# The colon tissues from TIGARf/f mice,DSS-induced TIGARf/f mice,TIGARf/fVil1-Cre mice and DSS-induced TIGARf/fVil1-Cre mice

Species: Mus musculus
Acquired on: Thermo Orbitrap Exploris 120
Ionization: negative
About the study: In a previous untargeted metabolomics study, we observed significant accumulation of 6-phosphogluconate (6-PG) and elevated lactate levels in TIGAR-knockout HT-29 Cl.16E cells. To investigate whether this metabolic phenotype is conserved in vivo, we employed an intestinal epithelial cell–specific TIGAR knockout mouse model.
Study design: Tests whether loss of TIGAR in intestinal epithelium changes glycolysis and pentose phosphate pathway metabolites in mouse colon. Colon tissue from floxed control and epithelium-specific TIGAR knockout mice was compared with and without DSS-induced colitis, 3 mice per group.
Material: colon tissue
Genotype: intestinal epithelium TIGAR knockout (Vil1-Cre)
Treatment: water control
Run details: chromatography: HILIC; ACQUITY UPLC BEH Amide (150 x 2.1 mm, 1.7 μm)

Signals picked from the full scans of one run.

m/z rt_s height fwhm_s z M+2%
117.056 265 2.8e5 1 - -
99.009 265 1.8e5 15 - -
116.973 265 1.5e5 29 - -
116.929 265 3.1e5 7 - -
117.056 265 4.1e5 1 - -
119.947 267 4.5e5 1 - -
176.039 267 1.3e5 2 - -
120.032 268 3.6e5 2 - -
89.024 268 3.0e5 2 - -
124.991 268 2.2e5 2 - -
381.009 268 2.1e5 35 - -
246.088 269 3.5e5 2 1 -
123.902 269 2.5e5 20 - -
93.021 269 2.4e5 26 - -
119.947 270 4.5e5 6 - -
118.993 270 1.6e5 56 - -
106.981 270 1.6e5 1 - -
255.026 271 1.1e6 2 1 -
119.017 271 2.0e5 26 - -
85.004 271 1.1e6 4 - -
134.895 271 1.0e6 6 - -
79.957 271 2.7e5 1 - -
190.859 272 9.8e5 3 - -
144.866 272 8.7e5 3 - -
192.856 272 6.7e5 3 - -
146.863 272 5.6e5 3 - -
249.970 272 1.7e5 2 - -
186.864 272 2.0e5 3 - -
177.903 272 1.5e5 2 - -
261.892 272 1.0e6 2 - -
218.876 272 1.0e6 1 - -
259.816 272 8.9e5 2 - -
263.889 272 7.4e5 2 - -
106.981 272 6.3e5 2 - -
220.873 272 3.1e5 1 - -
258.819 272 2.3e5 2 - -
256.822 272 2.0e5 3 - -
253.827 272 1.9e5 2 - -
223.840 272 1.8e5 3 - -
171.831 272 1.6e5 3 - -
247.892 272 1.5e5 2 - -
261.813 272 1.4e5 2 - -
188.861 272 1.4e5 2 - -
299.866 272 1.3e5 1 - -
83.025 272 1.6e5 41 - -
135.895 273 1.1e6 3 1 36
155.866 273 9.9e5 3 - -
143.869 273 9.6e5 1 - -
193.854 273 9.2e5 2 - -
161.009 273 8.6e5 3 - -
326.994 273 7.5e5 2 - -
132.900 273 5.5e5 3 - -
145.866 273 5.3e5 2 - -
175.828 273 5.1e5 13 - -
299.963 273 5.0e5 1 - -
89.024 273 4.9e5 11 - -
193.815 273 3.2e5 2 - -
147.861 273 2.9e5 1 - -
268.855 273 2.6e5 1 - -
267.858 273 2.3e5 1 - -
269.854 273 2.2e5 1 - -
154.869 273 2.0e5 3 - -
178.823 273 2.0e5 6 - -
296.054 273 2.0e5 3 - -
270.852 273 1.9e5 2 - -
314.976 273 1.8e5 1 - -
99.009 273 1.8e5 7 - -
157.863 273 1.7e5 3 - -
156.866 273 1.5e5 3 - -
186.925 273 4.8e5 2 - -
488.091 273 2.9e5 1 - -
272.944 273 2.2e5 1 - -
236.967 273 2.1e5 1 - -
261.902 273 2.0e5 1 - -
232.965 273 1.8e5 1 - -
206.975 273 1.6e5 2 - -
161.842 273 7.2e5 5 - -
79.957 273 5.7e5 3 - -
159.845 273 5.5e5 5 - -
200.806 273 5.4e5 3 - -
225.926 273 5.3e5 2 - -
198.809 273 4.7e5 3 - -
268.801 273 3.9e5 1 - -
151.026 273 3.2e5 2 - -
266.804 273 2.6e5 1 - -
245.925 273 2.3e5 2 - -
153.002 273 1.9e5 3 - -
180.860 274 4.7e5 5 - -
116.929 274 3.9e5 3 - -
262.784 274 3.7e5 2 - -
177.860 274 3.5e5 5 - -
178.859 274 3.3e5 5 - -
80.965 274 3.1e5 3 - -
264.781 274 2.9e5 2 - -
260.787 274 2.4e5 2 - -
202.803 274 2.2e5 3 - -
203.087 274 2.1e5 3 - -
270.798 274 2.1e5 2 - -
210.842 274 2.0e5 2 - -
247.922 274 2.0e5 2 - -
158.847 274 2.0e5 5 - -
181.000 274 1.7e5 2 - -
179.861 274 1.6e5 5 - -
141.980 274 1.6e5 2 - -
208.845 274 1.5e5 2 - -
180.840 274 1.4e5 5 - -
88.040 274 1.4e5 3 - -
150.887 274 1.3e5 2 - -
194.906 274 6.4e5 3 - -
148.864 274 5.8e5 4 - -
122.976 274 4.7e5 5 - -
198.908 274 2.0e5 3 - -
108.902 274 1.4e5 4 - -
281.014 274 2.0e5 4 - -
241.001 274 1.8e5 4 - -
128.892 275 7.3e5 4 1 107
330.919 275 3.0e5 3 1 -
232.925 275 1.9e5 3 - -
238.913 275 1.4e5 5 - -
312.908 275 4.5e5 3 1 -
213.017 275 3.6e5 4 - -
276.932 275 1.1e6 3 - -
180.034 275 9.4e5 2 1 -
85.004 275 8.7e5 2 - -
258.921 275 2.9e5 3 - -
277.931 275 2.2e5 3 1 -
199.954 275 2.0e5 2 1 -
276.978 275 1.4e5 3 - -
197.958 276 3.4e5 3 - -
216.965 276 2.6e5 3 - -
99.926 276 1.5e5 4 - -
275.935 276 2.7e5 3 - -
314.905 276 1.8e5 3 1 -
137.987 276 9.7e5 2 - -
332.916 276 1.4e5 3 - -
154.947 276 1.3e5 3 - -
215.014 276 1.3e5 4 - -
134.865 276 1.0e6 13 - -
132.886 276 3.4e5 4 1 25
129.019 276 3.3e5 5 - -
208.935 276 2.0e5 3 - -
191.020 276 1.5e5 6 - -
210.932 276 1.4e5 4 - -
158.910 277 8.1e5 4 - -
159.905 277 7.8e5 2 - -
135.032 277 5.5e5 1 - -
96.922 277 3.0e5 5 - -
114.921 277 6.8e5 4 - -
186.925 277 6.3e5 1 - -
192.959 277 5.7e5 11 - -
268.801 277 4.4e5 1 - -
262.784 277 4.0e5 1 - -
270.798 277 2.8e5 1 - -
264.781 277 2.7e5 1 - -
173.886 277 2.4e5 5 - -
266.804 277 2.3e5 1 - -
210.842 277 2.1e5 1 - -
194.956 277 2.0e5 8 - -
208.845 277 2.0e5 1 - -
160.908 277 1.9e5 4 - -
260.787 277 1.7e5 1 - -
284.775 277 1.5e5 1 - -
300.040 277 1.5e5 2 - -
224.068 277 1.5e5 1 - -
150.887 277 1.5e5 2 - -
202.079 277 1.1e6 3 1 -
201.802 277 8.7e5 2 - -
139.897 277 7.4e5 4 - -
143.868 277 5.3e5 1 - -
330.069 277 5.2e5 1 - -
175.828 277 4.9e5 7 - -
141.895 277 4.3e5 4 - -
171.889 277 4.2e5 2 - -
325.032 277 3.6e5 2 - -
258.055 277 3.3e5 1 - -
121.944 277 3.0e5 7 - -
145.866 277 3.0e5 1 - -
178.823 277 2.2e5 6 - -
206.975 277 1.9e5 1 - -
221.853 277 1.9e5 1 - -
292.013 277 1.8e5 2 - -
147.861 277 1.6e5 1 - -
155.866 278 1.1e6 2 - -
119.947 278 6.3e5 1 - -
193.854 278 5.2e5 1 - -
198.908 278 2.3e5 2 - -
116.918 278 2.2e5 5 - -
352.050 278 1.4e5 2 - -
216.880 278 1.1e6 2 - -
225.927 278 8.1e5 1 - -
218.877 278 6.6e5 2 - -
167.837 278 6.6e5 5 - -
243.882 278 2.6e5 2 - -
256.822 278 2.3e5 1 - -
253.827 278 2.2e5 2 - -
258.819 278 2.1e5 2 1 -
349.076 278 2.1e5 1 - -
223.839 278 2.1e5 2 - -
220.873 278 2.0e5 1 - -
220.845 278 1.8e5 2 - -
